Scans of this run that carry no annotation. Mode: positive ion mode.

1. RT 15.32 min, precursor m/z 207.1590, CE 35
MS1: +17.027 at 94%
        mz  INTENSITY
=====================
    89.104        209
   133.061        440
   145.137        315
   151.096        999
   189.099         62

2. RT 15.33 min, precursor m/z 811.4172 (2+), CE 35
        mz  INTENSITY
=====================
   666.453        136
   680.386        453
   722.863         95
   728.167         63
   736.931        999
   737.934         40
   788.511        153
   793.518         79
   995.523         32
  1066.476         67
  1164.492         72
  1165.524        144
  1166.540         46
  1221.700         39
  1222.570         50

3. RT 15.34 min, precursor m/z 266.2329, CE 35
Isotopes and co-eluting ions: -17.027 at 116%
        mz  INTENSITY
=====================
   119.120         32
   122.983         84
   138.141         36
   166.133         72
   174.125        100
   202.097        571
   203.077         73
   222.233        416
   223.038         33
   234.078        248
   234.877         30
   238.077        999
   239.250         40
   242.875         49
   248.202         71
   249.158        164
   251.188         72
   256.949         80
   257.861        617

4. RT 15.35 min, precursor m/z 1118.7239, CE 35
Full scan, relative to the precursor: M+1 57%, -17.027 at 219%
        mz  INTENSITY
=====================
  1030.366        825
  1058.494        331
  1072.483        999

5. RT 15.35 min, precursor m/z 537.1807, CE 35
        mz  INTENSITY
=====================
   446.652         31
   451.344        258
   469.533         80
   494.481        999
   507.328         31
   512.575         36
   519.226         77

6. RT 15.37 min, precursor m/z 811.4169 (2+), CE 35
        mz  INTENSITY
=====================
   308.221         37
   666.255        133
   667.095         47
   680.247        578
   680.987        161
   722.834        150
   723.576         48
   728.008         75
   736.724        999
   737.353        353
   737.997         35
   788.285        200
   788.885        101
   793.194         52
   794.018         92
   802.093         52
   994.435         50
   995.572         48
  1065.562         49
  1066.448         77
  1164.551         73
  1165.569        231
  1166.568         52
  1221.716         39
  1222.538         69

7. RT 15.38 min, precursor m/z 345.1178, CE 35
        mz  INTENSITY
=====================
   146.951        171
   156.824         65
   183.166         46
   201.105         66
   225.005         34
   227.987         67
   229.101         36
   250.960         33
   253.170         36
   254.015         31
   263.094        999
   263.901         44
   271.137         47
   273.211         60
   276.132         89
   277.116        167
   278.975         70
   280.352         50
   283.077         31
   287.342         54
   293.786         69
   299.166        194
   302.832         31
   305.782         43
   309.302         83
   322.241         95
   324.290         71
   327.068        372
   327.811         93
   329.253         55
   330.116        145
   331.706         76
   333.026         40
   336.393        248
   337.065         46
   338.796        206

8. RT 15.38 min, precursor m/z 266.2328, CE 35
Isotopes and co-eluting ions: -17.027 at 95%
        mz  INTENSITY
=====================
   166.081        111
   167.149         77
   174.038         84
   174.995         36
   201.959        493
   203.108         31
   222.130        145
   223.108         56
   234.067        347
   238.037        999
   243.211         41
   248.142        125
   250.878         33
   258.299         60

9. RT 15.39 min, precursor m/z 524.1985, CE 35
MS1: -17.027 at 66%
        mz  INTENSITY
=====================
   183.194        999
   291.031         32
   309.087        138
   324.668         43
   326.904        498
   343.807        105
   345.195         55
   352.988         42
   361.874         45
   434.018         63
   443.351         31
   447.406         83
   480.849         46
   488.768        117
   500.221         36
   502.711         37
   506.574        112
   508.047         34

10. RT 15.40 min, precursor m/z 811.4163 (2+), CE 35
        mz  INTENSITY
=====================
   666.408        127
   680.014        169
   680.628        401
   723.022        123
   728.105         84
   736.839        999
   737.535        252
   788.539        208
   793.386         35
   794.035         72
   995.554         30
  1065.452         49
  1066.471         69
  1164.509         60
  1165.546        185
  1166.498         43
  1221.512         36
  1222.541         62

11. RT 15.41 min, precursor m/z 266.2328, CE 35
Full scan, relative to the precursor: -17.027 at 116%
        mz  INTENSITY
=====================
   137.968         37
   166.099         65
   167.165         72
   174.080         52
   174.838         51
   202.013        615
   203.018         34
   222.197        310
   223.107        109
   230.186         38
   233.964        215
   238.048        999
   239.214         83
   242.915        102
   243.754         31
   248.281         94
   249.201         73
   257.758        733

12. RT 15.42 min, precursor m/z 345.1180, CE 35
        mz  INTENSITY
=====================
   106.095         55
   136.102         85
   147.071         86
   155.113         46
   187.234         54
   201.047        105
   202.898         95
   212.156         40
   214.852        128
   217.159        162
   218.104         38
   222.284         45
   228.286         69
   249.281         58
   256.294         32
   261.227         90
   263.071        999
   264.128        143
   271.229        140
   273.051         95
   276.042         34
   276.975        394
   279.868         45
   282.091         80
   285.724         52
   288.218         89
   299.164        244
   300.122         69
   304.070        118
   309.258         79
   314.955        105
   317.082         47
   327.032        615
   327.820         96
   330.242         42
   335.897        202

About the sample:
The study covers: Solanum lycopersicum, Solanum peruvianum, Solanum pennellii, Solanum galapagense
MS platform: LTQ-FT (Thermo Fisher Scientific)
This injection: organism: Solanum peruvianum; cultivar: LA3858; tissue: fruit
Data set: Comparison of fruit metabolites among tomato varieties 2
